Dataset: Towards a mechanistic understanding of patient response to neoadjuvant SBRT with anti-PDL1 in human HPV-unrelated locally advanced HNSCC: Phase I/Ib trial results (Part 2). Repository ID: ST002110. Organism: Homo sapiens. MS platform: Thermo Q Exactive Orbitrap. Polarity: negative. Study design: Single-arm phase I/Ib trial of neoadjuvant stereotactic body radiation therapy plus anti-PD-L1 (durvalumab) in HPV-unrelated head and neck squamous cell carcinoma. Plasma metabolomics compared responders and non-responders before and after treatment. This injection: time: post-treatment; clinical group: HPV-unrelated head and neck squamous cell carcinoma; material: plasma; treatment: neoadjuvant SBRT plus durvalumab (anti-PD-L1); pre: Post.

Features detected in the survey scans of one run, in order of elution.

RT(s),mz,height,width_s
136,194.034,4.9e4,14
136,100.003,4.9e4,11
136,189.028,4.8e4,12
136,235.037,4.5e4,17
136,198.053,4.4e4,17
136,134.054,4.4e4,24
136,112.998,4.4e4,15
136,178.061,4.3e4,23
136,182.034,3.8e4,15
136,222.078,3.6e4,21
136,152.009,3.6e4,19
136,214.048,3.5e4,12
136,209.046,3.4e4,16
136,236.032,3.2e4,11
136,114.018,3.1e4,2
136,150.041,2.9e4,8
136,211.049,2.8e4,16
136,215.057,2.6e4,3
137,175.061,1.9e5,21
137,165.041,1.9e5,17
137,185.057,1.8e5,15
137,194.046,1.7e5,15
137,207.042,1.7e5,15
137,199.037,1.6e5,17
137,221.057,1.5e5,15
137,96.008,1.5e5,15
137,161.009,1.4e5,18
137,79.016,1.4e5,17
137,149.009,1.4e5,18
137,199.073,1.3e5,21
137,137.046,1.2e5,18
137,210.041,1.2e5,14
137,211.037,1.1e5,16
137,173.033,1.1e5,15
137,183.067,1.1e5,17
137,224.068,9.3e4,14
137,206.046,9.3e4,9
137,223.037,9.3e4,16
137,188.020,9.1e4,16
137,215.068,8.9e4,17
137,210.053,8.8e4,15
137,115.029,8.6e4,16
137,214.036,8.5e4,14
137,237.053,8.3e4,17
137,229.047,8.3e4,15
137,187.049,8.1e4,15
137,216.052,8.0e4,14
137,248.069,7.7e4,15
137,176.020,7.5e4,17
137,201.041,7.5e4,9
137,238.084,7.5e4,15
137,200.021,7.2e4,16
137,146.018,6.9e4,12
137,182.010,6.8e4,14
137,135.038,6.7e4,16
137,156.007,6.6e4,17
137,94.040,6.6e4,22
137,160.033,6.2e4,18
137,85.003,6.1e4,12
137,266.079,5.9e4,9
137,197.021,5.6e4,14
137,152.045,5.5e4,18
137,180.040,5.5e4,15
137,159.041,5.4e4,15
137,246.053,5.2e4,9
137,239.105,5.1e4,17
137,145.998,5.1e4,17
137,226.084,5.0e4,17
137,150.017,4.8e4,14
137,220.062,4.7e4,14
137,227.032,4.6e4,16
137,226.048,4.5e4,15
137,146.009,4.4e4,15
137,113.034,4.3e4,17
137,187.045,4.3e4,14
137,159.049,4.1e4,19
137,261.064,4.0e4,12
137,253.084,4.0e4,17
137,109.027,3.9e4,13
137,178.036,3.9e4,10
137,255.063,3.9e4,16
137,179.020,3.7e4,16
137,192.015,3.7e4,11
137,275.080,3.4e4,14
137,203.068,3.3e4,17
137,173.070,3.2e4,14
137,200.045,3.1e4,12
137,277.059,2.8e4,4
137,81.044,5.2e4,23
137,197.154,4.9e4,2
137,251.105,3.2e4,6
138,166.025,3.8e4,14
138,185.033,8.1e4,16
138,175.049,3.1e4,13
138,173.029,3.1e4,15
139,228.063,3.1e4,12
139,278.079,3.0e4,9
139,467.286,9.7e4,16
139,161.022,2.9e4,3
139,365.218,1.4e5,6
139,305.197,1.1e5,4
139,519.390,3.6e4,3
139,391.305,3.6e4,3
139,188.033,3.6e4,17
139,228.089,3.5e4,14
139,100.022,3.1e4,13
139,198.061,3.1e4,15
140,154.027,1.6e5,4
140,223.073,1.5e5,16
140,187.062,1.5e5,18
140,114.008,1.4e5,2
140,236.069,1.3e5,12
140,210.078,1.2e5,19
140,237.089,1.1e5,11
140,208.062,1.0e5,16
140,158.054,8.6e4,17
140,235.073,8.4e4,15
140,252.100,8.2e4,14
140,80.024,8.1e4,17
140,172.051,8.1e4,16
140,148.062,7.9e4,9
140,107.036,7.8e4,27
140,199.062,7.7e4,17
140,162.066,7.2e4,24
140,233.058,6.1e4,14
140,199.025,6.1e4,14
140,222.042,6.1e4,13
140,158.071,5.6e4,19
140,196.038,5.0e4,14
140,264.100,5.0e4,9
140,216.088,4.9e4,11
140,229.084,4.8e4,21
140,162.077,4.8e4,12
140,133.003,4.4e4,6
140,160.070,4.3e4,15
140,260.069,4.2e4,17
140,249.089,4.1e4,17
140,249.053,3.9e4,17
140,191.020,3.9e4,9
140,204.088,3.8e4,9
140,263.080,3.8e4,12
140,157.027,3.8e4,5
140,195.054,3.8e4,15
140,819.594,3.8e4,9
140,174.049,3.7e4,6
140,268.059,3.6e4,8
140,126.008,3.3e4,19
140,183.018,3.1e4,5
140,844.606,3.0e4,2
140,247.048,3.0e4,8
140,189.060,2.8e4,11
140,205.026,2.8e4,3
140,158.938,2.7e4,2
140,276.064,2.6e4,3
140,199.081,2.6e4,2
140,187.081,2.6e4,3
140,215.057,2.5e4,5
141,178.036,2.9e4,4
141,193.051,2.8e4,3
141,172.034,2.2e4,2
141,122.054,2.0e4,6
141,162.017,2.6e4,8
141,141.029,2.3e4,3
142,114.018,2.4e4,18
143,154.027,1.1e5,7
143,127.016,2.8e4,9
143,253.809,2.1e4,4
143,148.070,1.9e4,8
143,221.046,1.9e4,4
143,297.243,3.1e4,4
143,157.027,2.6e4,12
143,299.259,1.9e4,3
144,803.563,1.7e4,3
144,197.065,1.7e4,10
145,468.289,2.8e4,13
145,104.000,2.1e4,3
145,198.065,2.4e4,10
145,279.075,2.0e4,7
145,214.060,1.9e4,4
145,277.095,1.8e4,4
145,237.064,1.6e4,2
146,268.095,1.9e4,3
147,500.278,3.0e4,4
147,396.348,1.8e4,2
147,141.030,2.3e4,5
147,195.054,1.9e4,5
147,242.079,1.6e4,3
147,175.049,1.5e4,2
149,816.576,1.0e5,12
149,134.893,8.6e4,8
149,818.591,6.9e4,17
149,844.606,5.5e4,11
149,842.591,3.9e4,8
149,761.582,3.5e4,16
149,803.564,2.5e4,10
149,251.105,2.5e4,24
149,164.082,2.0e4,21
149,122.071,1.9e4,10
149,407.265,1.8e4,5
149,155.001,1.7e4,5
